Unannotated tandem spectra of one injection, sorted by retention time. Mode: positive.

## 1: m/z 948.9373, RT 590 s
- +++ (over 30%): 927.7071, 877.4554, 773.5258, 732.1158, 706.9963, 673.4813, 596.4844, 534.2494, 514.8665, 488.8530, 485.2947, 466.5373, 443.9133, 421.2550, 381.2700, 362.9204, 355.0505, 299.2716, 289.2125, 226.9553, 200.9597, 133.0228

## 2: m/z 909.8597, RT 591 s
- +++ (over 30%): 906.6130, 905.6960, 901.9352, 804.2615, 778.5461, 777.5362, 770.8560, 685.1735, 634.8878, 556.6459, 523.6075, 515.3781, 505.8766, 495.5505, 465.2301, 463.2261, 430.9157, 330.1959, 288.9290, 226.9480, 149.0271, 142.1698

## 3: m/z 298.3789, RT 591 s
- +++ (over 30%): 271.1093, 262.0287, 200.8671, 184.8897

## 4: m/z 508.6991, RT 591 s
- +++ (over 30%): 506.6691, 505.5186, 499.3593, 468.3454, 466.3192, 439.1461, 421.2274, 400.9306, 373.7161, 362.7342, 351.1922, 329.2527, 294.9368, 288.1346, 284.3336, 270.3104, 263.2800, 256.3103, 226.9560, 219.1194, 207.0166, 119.0826

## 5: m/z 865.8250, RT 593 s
- +++ (over 30%): 773.0188, 767.3674, 755.3687, 626.2719, 583.2512, 471.1225, 387.0314, 270.9885
- ++ (10 to 30%): 808.7376, 795.3831, 683.3125, 649.1053, 613.2482, 543.1493, 539.3472, 496.2686, 459.0577, 451.1552, 401.0463, 287.9861, 252.9730, 168.9465

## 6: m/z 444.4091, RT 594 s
- +++ (over 30%): 442.3196, 442.1923, 441.3683, 441.2429, 423.3902, 420.0066, 405.2770, 400.3446, 355.0359, 317.2458, 306.8836, 281.8957, 279.2258, 265.3113, 261.0628, 242.9259, 238.9888, 226.9465, 215.1780, 153.0819, 109.0969, 90.9756

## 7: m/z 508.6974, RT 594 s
- +++ (over 30%): 506.3881, 505.3524, 479.7874, 465.3351, 450.7742, 430.7100, 392.0623, 377.2053, 371.1580, 363.7881, 360.1083, 329.2487, 322.2453, 312.0218, 306.8911, 256.2973, 256.2527, 242.2794, 226.9495, 174.9725, 158.9627, 120.9792

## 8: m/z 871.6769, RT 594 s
- +++ (over 30%): 869.4708, 867.6288, 767.3643, 583.2512
- ++ (10 to 30%): 869.6378, 868.6332, 851.4332, 769.3658, 768.3713, 725.3802, 711.3265, 656.2837, 584.2542, 501.0989, 471.1357, 459.0617, 431.0694, 387.0300, 286.9777, 270.9839, 226.9490, 123.9410

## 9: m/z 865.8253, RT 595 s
- +++ (over 30%): 862.6762, 851.4628, 768.3552, 767.3638, 583.2502, 459.0574, 387.0364
- ++ (10 to 30%): 863.7133, 863.4111, 861.6653, 859.7972, 853.4636, 845.4437, 725.3417, 697.3396, 655.2659, 609.4448, 584.2449, 543.1473, 383.1765, 270.9814, 226.9521

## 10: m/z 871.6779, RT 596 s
- +++ (over 30%): 869.4613, 868.6232, 867.6243, 767.3567, 362.9234, 226.9491
- ++ (10 to 30%): 869.6063, 769.3708, 768.3575, 739.5355, 655.2777, 613.2262, 584.2530, 583.2554, 543.1417, 501.1105, 471.1270, 459.0497, 286.9771, 270.9845, 189.0835
- + (up to 10%): 755.3665

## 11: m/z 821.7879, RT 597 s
- +++ (over 30%): 819.4681, 818.9879, 793.3372, 777.5544, 762.1719, 754.5438, 752.5312, 623.0869, 522.6100, 495.5758, 465.2143, 430.9168, 414.7778, 411.2634, 362.9185, 330.9258, 299.0960, 275.1933, 267.2560, 226.9496, 211.7673, 198.1542

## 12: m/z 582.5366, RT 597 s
- +++ (over 30%): 580.9374, 580.5729, 579.3461, 567.5094, 548.3641, 517.3573, 451.3526, 445.2978, 444.8560, 431.2754, 375.2979, 340.3020, 313.8589, 313.1754, 293.2093, 283.7325, 260.1212, 236.9283, 226.9501, 176.9282, 130.1580, 128.9485

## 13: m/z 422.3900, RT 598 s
- +++ (over 30%): 420.3527, 420.3200, 370.1498, 357.1457, 316.2041, 273.1109, 191.0094, 184.8850, 158.9649

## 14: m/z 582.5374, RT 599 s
- +++ (over 30%): 580.4836, 579.4832, 579.3891, 573.3314, 567.7559, 548.3544, 547.3312, 517.2983, 517.1716, 485.3471, 467.3412, 446.8822, 442.8781, 345.0132, 313.2739, 301.2162, 301.1368, 277.1742, 249.9177, 229.0376, 226.9498, 173.1554

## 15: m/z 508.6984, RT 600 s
- +++ (over 30%): 506.8113, 505.3310, 499.8378, 489.8002, 488.7949, 474.2989, 473.2580, 468.3580, 467.3511, 419.2602, 371.1631, 329.2303, 306.8922, 285.8113, 284.3330, 268.2004, 226.9491, 210.1142, 174.9354, 136.9765, 127.1448, 114.1380

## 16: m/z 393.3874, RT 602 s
- +++ (over 30%): 391.2979, 358.2675, 189.1248, 174.1783, 158.9625, 150.0245, 149.0245, 117.1359
- ++ (10 to 30%): 391.1995, 188.9086, 184.8878, 167.0332

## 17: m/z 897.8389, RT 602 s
- +++ (over 30%): 894.4652, 891.0140, 877.4692, 830.6183, 807.3743, 767.3632, 757.4988, 753.4240, 592.8208, 583.1653, 553.3022, 510.6039, 509.5935, 508.5757, 466.5460, 430.9136, 414.2959, 362.9172, 345.0209, 271.9875, 239.1301, 226.9525

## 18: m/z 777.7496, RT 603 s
- +++ (over 30%): 775.8942, 775.8586, 775.6104, 775.4915, 774.5550, 736.8828, 639.8734, 521.3028, 511.8633, 499.1570, 497.3004, 444.8484, 413.2634, 393.2931, 386.2343, 385.2337, 307.1753, 273.1766, 268.9372, 262.2502, 149.1384, 101.0230

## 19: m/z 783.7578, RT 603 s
- +++ (over 30%): 413.2633, 393.2965
- ++ (10 to 30%): 779.5664, 414.2696, 394.3005
- + (up to 10%): 780.5660, 778.6001, 593.3630, 590.8015, 536.2793, 440.9662, 415.2763, 395.3027, 391.3252, 351.2844, 302.1352, 238.9053, 235.1309, 226.9490, 216.9268, 190.1220, 184.8985

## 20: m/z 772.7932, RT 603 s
- +++ (over 30%): 770.4732, 739.0668, 671.5405, 566.8836, 561.3915, 560.5384, 522.5896, 521.3052, 498.9095, 497.3024, 456.8353, 430.9104, 414.2755, 413.2607, 365.1741, 362.9243, 313.2626, 239.2314, 226.9493, 177.1081, 159.0076, 158.9608

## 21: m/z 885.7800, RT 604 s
- +++ (over 30%): 495.5664, 495.2969, 494.5631, 413.2628
- ++ (10 to 30%): 496.3008
- + (up to 10%): 883.5961, 869.4171, 821.5844, 751.5345, 515.3268, 497.3040, 496.5716, 495.3851, 415.2696, 415.2061, 414.3401, 414.2682, 410.4681, 377.2084, 301.1389, 226.9487, 116.8560

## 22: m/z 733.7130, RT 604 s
- +++ (over 30%): 730.5945, 729.5858, 726.3364, 724.0774, 686.3598, 657.1385, 654.3104, 575.9122, 498.9012, 493.7214, 477.3837, 448.8237, 430.9129, 396.9113, 362.9211, 339.1686, 326.1611, 313.2755, 288.1575, 236.9011, 226.9482, 183.0658

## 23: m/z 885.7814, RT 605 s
- +++ (over 30%): 495.5665, 495.2982, 494.5640
- ++ (10 to 30%): 496.3014, 413.2647
- + (up to 10%): 841.7467, 821.5933, 783.3491, 752.5644, 583.8380, 566.8817, 541.8978, 497.3020, 496.5750, 495.2303, 494.4379, 493.2395, 492.5482, 362.9317, 270.3129, 265.9628, 240.9737

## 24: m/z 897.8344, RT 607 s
- +++ (over 30%): 895.5930, 765.5447, 661.3088, 508.5779, 466.5309, 220.9434
- ++ (10 to 30%): 895.4999, 793.3667, 762.7668, 727.3220, 724.5500, 710.3242, 692.8489, 575.2742, 560.8648, 491.3286, 451.3710, 412.1767, 362.9208, 343.0466, 313.2675, 226.9459

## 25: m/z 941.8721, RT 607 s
- +++ (over 30%): 939.6693, 938.9433, 892.4611, 878.4668, 809.7160, 778.5494, 767.3755, 742.7355, 702.8657, 659.3555, 555.5286, 507.3767, 494.5656, 468.5388, 466.5299, 434.9039, 413.2734, 372.1518, 331.1907, 294.9366, 226.9508, 158.9591

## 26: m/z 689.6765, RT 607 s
- +++ (over 30%): 686.9464, 686.4561, 673.4733, 668.1338, 667.7889, 621.4362, 597.8383, 505.8561, 493.8161, 469.7207, 467.3817, 413.2812, 404.9095, 386.8989, 378.2852, 315.1553, 282.2573, 277.1057, 267.2473, 226.9652, 173.1561, 169.0978

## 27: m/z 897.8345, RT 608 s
- +++ (over 30%): 894.9198, 893.4865, 876.6432, 758.3589, 676.7307, 661.2974, 628.0266, 515.2463, 509.5620, 508.5812, 493.1132, 470.1435, 467.3947, 466.5397, 462.8155, 443.7010, 413.2893, 288.9248, 235.0007, 226.9514, 200.9491, 158.9670

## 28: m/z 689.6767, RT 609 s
- +++ (over 30%): 687.9401, 687.5732, 687.5226, 686.5750, 685.5522, 655.4159, 498.3305, 481.5683, 407.2912, 310.7091, 226.9536

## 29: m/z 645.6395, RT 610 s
- +++ (over 30%): 644.0612, 642.6342, 630.4506, 604.7362, 602.5020, 599.3277, 562.9396, 544.1937, 520.5763, 517.3124, 460.0527, 445.3569, 442.8575, 439.1467, 419.1707, 362.9458, 356.2252, 323.1530, 305.1666, 253.8816, 235.0549, 226.9470

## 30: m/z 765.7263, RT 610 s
- +++ (over 30%): 696.5167, 522.6066, 480.5327, 362.9286, 226.9503, 158.9617, 108.8621
- ++ (10 to 30%): 634.8666, 629.1122, 563.4591, 511.3327, 506.5651, 492.9084, 430.9140, 325.1989, 316.9657, 314.2728, 294.9259, 288.9246, 236.1575, 227.1235, 219.9180

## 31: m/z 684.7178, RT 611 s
- +++ (over 30%): 664.9772, 663.4489, 655.7165, 654.0563, 620.4327, 613.3106, 466.5203, 460.7658, 435.3310, 431.9206, 413.2637, 309.2613, 294.1234, 277.2042, 253.2890, 232.2049, 228.9686, 227.9579, 226.9465, 184.8851, 164.1501, 159.1156

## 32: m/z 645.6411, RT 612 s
- +++ (over 30%): 643.9117, 643.5220, 643.4213, 642.5483, 632.4618, 585.8349, 442.8739

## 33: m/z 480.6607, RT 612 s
- +++ (over 30%): 478.3319, 477.3193, 476.1799, 463.2375, 440.0474, 413.2626, 399.2834, 370.3297, 307.1975, 294.9940, 277.1759, 263.1629, 228.2659, 223.0718, 206.8760, 189.0179, 177.1161, 160.9708, 136.1136

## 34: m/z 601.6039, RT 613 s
- +++ (over 30%): 599.3812, 598.8148, 598.4918, 598.3961, 570.8378, 562.7319, 540.2549, 533.0819, 502.5176, 489.5520, 483.2848, 450.3810, 431.9082, 430.9301, 401.2366, 380.2838, 362.9207, 346.2269, 294.9294, 226.9490, 158.9625, 129.9810

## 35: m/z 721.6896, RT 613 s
- +++ (over 30%): 719.4965, 718.8321, 718.3596, 687.4137, 654.9371, 653.2626, 652.0172, 583.8720, 570.8378, 515.8831, 495.7223, 466.5261, 456.1385, 434.3682, 430.9102, 390.8453, 317.2031, 243.9422, 242.9282, 226.9488, 158.9626, 121.9968

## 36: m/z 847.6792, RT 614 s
- +++ (over 30%): 814.4810, 813.4792, 778.5727, 777.5581, 715.3821, 708.0286, 683.3138, 603.4500, 588.4669, 587.4667, 586.4570, 583.2485, 583.0933, 378.8919, 286.9799, 273.2229, 270.9810, 247.1322, 226.9465, 211.0614, 175.1020, 70.0418

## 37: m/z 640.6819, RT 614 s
- +++ (over 30%): 638.4754, 637.8219, 624.4997, 602.4586, 539.4551, 532.8246, 501.0355, 479.2685, 434.8329, 398.2328, 371.2287, 349.2364, 348.2850, 306.8967, 272.2403, 238.9086, 226.9529, 187.1187, 185.8931, 181.1941, 158.9633, 117.0993

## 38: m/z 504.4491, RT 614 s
- +++ (over 30%): 502.5243, 502.3595, 501.5270, 501.3495, 487.3393, 472.2500, 467.3330, 461.2998, 458.9351, 434.9615, 407.4147, 388.8413, 379.2832, 373.7231, 371.1615, 320.8613, 293.8095, 290.1440, 288.9216, 226.9563

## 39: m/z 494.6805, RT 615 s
- +++ (over 30%): 494.6776, 492.5467, 491.5402, 484.3883, 473.5313, 464.4813, 450.2885, 434.4184, 430.9290, 378.8032, 362.9225, 284.7294, 284.3232, 270.3128, 268.2952, 242.2774, 226.9510, 223.1703, 199.0098, 195.8056, 184.8961, 158.9602

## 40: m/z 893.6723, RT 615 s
- +++ (over 30%): 878.4942, 777.5555, 760.8235, 755.3451, 754.7471, 723.3515, 655.2855, 645.4590, 624.9967, 584.2570, 583.2562, 508.5799, 430.9091, 301.2167, 289.2467, 287.9722, 280.8901, 275.2399, 268.9605, 226.9466, 187.0726, 158.9658

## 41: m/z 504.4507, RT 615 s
- +++ (over 30%): 502.5158, 501.3475, 485.0235, 461.3900, 439.1620, 432.7940, 418.2549, 393.3123, 388.8487, 372.1593, 371.1720, 362.9309, 320.8657, 308.2545, 287.1420, 283.9878, 263.1182, 253.8691, 232.8878, 231.9383, 176.9734, 173.1269

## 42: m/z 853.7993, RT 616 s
- +++ (over 30%): 851.4584, 466.5334
- ++ (10 to 30%): 852.1429, 852.0993, 851.6073, 851.5349, 849.6563, 817.5031, 597.2266, 595.2137, 584.2825, 583.2502, 478.3369, 467.5368, 318.2105, 313.2729, 306.9003, 263.1569, 253.1688, 226.9585, 220.9373, 158.9551

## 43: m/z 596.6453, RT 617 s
- +++ (over 30%): 593.4085, 580.4866, 561.8875, 340.3060, 339.2899, 337.2733, 241.1748, 239.0533, 226.9433, 173.1530
- ++ (10 to 30%): 593.5530, 581.4897, 579.4750, 539.2289, 532.8616, 526.3313, 469.7367, 362.9207, 322.8706, 221.1563, 158.9651, 116.0959

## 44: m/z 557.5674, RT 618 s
- +++ (over 30%): 555.3663, 554.8917, 554.3711, 548.0862, 362.9186, 302.2950, 288.9171, 158.9635
- ++ (10 to 30%): 553.8790, 529.4356, 523.2988, 519.4510, 514.1220, 512.8504, 463.3152, 446.8070, 371.2345, 371.1740, 305.2188, 305.1631, 282.8854, 235.1312

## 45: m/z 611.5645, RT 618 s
- +++ (over 30%): 609.4639, 608.4830, 604.1492, 590.4154, 577.3796, 576.8825, 473.8342, 472.1895, 452.2835, 435.7629, 433.3528, 391.8847, 374.2196, 359.2551, 353.2269, 349.0134, 336.9224, 335.2479, 308.8835, 285.2196, 252.8712, 140.0681

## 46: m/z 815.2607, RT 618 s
- +++ (over 30%): 811.5816
- ++ (10 to 30%): 812.5937, 770.6343, 754.0361, 749.5347, 732.4985, 589.4922, 567.9082, 540.3245, 537.3312, 404.9003, 381.3323, 342.3721, 300.2744, 243.2025, 226.9478, 216.9226, 158.9626
- + (up to 10%): 680.6272, 569.7687, 431.1807, 160.9635

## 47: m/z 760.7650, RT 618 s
- +++ (over 30%): 759.2252, 758.8689, 758.5760, 692.3950, 668.4354, 624.8372, 587.4937, 531.3953, 522.5944, 492.9085, 478.5239, 320.2121, 299.1616, 291.2297, 289.2566, 276.2674, 273.2230, 240.9646, 212.0484
- ++ (10 to 30%): 725.9266, 551.4176, 422.9642

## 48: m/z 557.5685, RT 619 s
- +++ (over 30%): 555.8670, 555.4335, 555.3673, 554.8690, 554.3817, 553.8802, 526.8373, 526.3441, 524.4375, 524.3600, 494.1324, 492.3072, 482.5102, 470.2968, 420.9443, 420.8790, 352.8971, 310.9956, 289.2698, 285.2965, 226.9581
- ++ (10 to 30%): 430.9087

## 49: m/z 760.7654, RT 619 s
- +++ (over 30%): 758.4661, 757.5459, 744.7308, 743.5545, 707.3343, 689.8934, 689.4974, 682.7668, 650.8939, 648.4440, 531.4070, 522.5956, 495.2898, 462.3556, 362.9186, 341.0915, 294.9358, 272.1237, 265.1649, 261.2199, 232.1894, 226.9500

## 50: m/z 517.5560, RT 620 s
- +++ (over 30%): 515.3570, 239.1360, 226.9516
- ++ (10 to 30%): 515.9548, 514.4210, 513.4131, 483.3280, 482.3310, 475.9931, 474.4518, 446.8064, 397.1648, 297.2712, 294.2118, 268.2979, 243.9439, 240.1479, 188.0970, 169.0660, 165.0647, 146.1113, 107.9648

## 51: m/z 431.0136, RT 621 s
- +++ (over 30%): 226.9503
- ++ (10 to 30%): 362.9245, 320.8637, 158.9621
- + (up to 10%): 429.3104, 429.2453, 428.7232, 428.2959, 427.2961, 416.7529, 412.3286, 410.2542, 397.1483, 368.1724, 323.1664, 294.9386, 251.0888, 244.0908, 229.9355, 227.9544, 184.8843, 109.8648

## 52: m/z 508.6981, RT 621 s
- +++ (over 30%): 507.0116, 492.5468, 492.5051, 474.3180, 469.3988, 443.8786, 429.3178, 414.2624, 395.2985, 371.1582, 302.8618, 282.3125, 270.3106, 263.7891, 256.2920, 238.9079, 226.9487, 199.0904, 184.8868, 158.9571, 142.9818, 50.0683

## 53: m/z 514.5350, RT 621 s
- +++ (over 30%): 512.5805, 344.2958, 323.3274, 296.3279, 270.8852, 242.9325, 239.1386, 188.0994, 184.8873, 177.0840
- ++ (10 to 30%): 512.4780, 511.8219, 511.5633, 511.3064, 501.3325, 414.2631, 413.2585, 219.8819

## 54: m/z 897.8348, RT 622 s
- +++ (over 30%): 895.4847, 808.3976, 655.2731, 583.2460, 571.1843, 515.2449, 501.1017, 500.1311, 494.5561, 226.9475
- ++ (10 to 30%): 894.5001, 880.4700, 878.4919, 767.5627, 756.3777, 723.3651, 635.5215, 621.4260, 577.6228, 511.3186, 502.8762, 342.2612

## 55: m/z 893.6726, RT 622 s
- +++ (over 30%): 893.6762, 891.6536, 890.6746, 889.6297, 877.5014, 807.4001, 767.3585, 765.3441, 723.4079, 656.2643, 655.2742, 583.2461, 522.6045, 429.1042, 405.2121, 270.9821, 252.9753, 226.9480, 216.9326, 193.0887, 147.0751, 144.0811

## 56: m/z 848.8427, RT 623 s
- +++ (over 30%): 845.6074, 815.0659, 814.5635, 777.5568, 715.3661, 712.1109, 634.7342, 621.2471, 592.0307, 587.4633, 585.2811, 578.3978, 573.9698, 485.3513, 436.7558, 332.2628, 240.0786, 237.1583, 227.9637, 226.9471, 158.9649, 133.0893

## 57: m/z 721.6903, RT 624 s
- +++ (over 30%): 720.1313, 719.8346, 719.6051, 719.4977, 718.8102, 712.4673, 685.4249, 683.9744, 647.3607, 623.4647, 587.2137, 466.5271, 464.2707, 448.8718, 442.8756, 244.1194, 228.1322, 226.9497, 216.0866, 169.9496, 163.1140, 158.9639

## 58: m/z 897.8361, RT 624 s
- +++ (over 30%): 895.4719, 894.6777, 886.5724, 877.4675, 836.7144, 827.6434, 808.3862, 807.3868, 717.3145, 661.3055, 645.2360, 583.2579, 575.2560, 561.3824, 494.5610, 401.0507, 384.3536, 329.0318, 304.9266, 302.2050, 268.9635, 226.9488

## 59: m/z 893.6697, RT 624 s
- +++ (over 30%): 893.6666, 889.5881, 889.4239, 877.4675, 875.4601, 873.4241, 860.8313, 823.3994, 808.3929, 807.3943, 783.8154, 759.4168, 757.7561, 725.3130, 656.2668, 583.2464, 522.5951, 459.0496, 366.1540, 349.1991, 226.9494, 147.0004

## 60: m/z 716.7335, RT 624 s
- +++ (over 30%): 697.5421, 649.4398, 646.4382, 534.4930, 522.5940, 515.8955, 469.3612, 448.8618, 447.8801, 446.8813, 444.8689, 368.2344, 305.1978, 262.2490, 262.1601, 243.9360, 226.9491, 209.1144, 200.1030, 185.1341, 148.0034, 135.1196

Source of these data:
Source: Cyanobacteria
MS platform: maXis
Preparation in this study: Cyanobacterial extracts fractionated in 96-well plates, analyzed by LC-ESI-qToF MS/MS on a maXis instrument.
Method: LC-ESI-qToF MS/MS, maXis
Data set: Cyanobacteria
Repository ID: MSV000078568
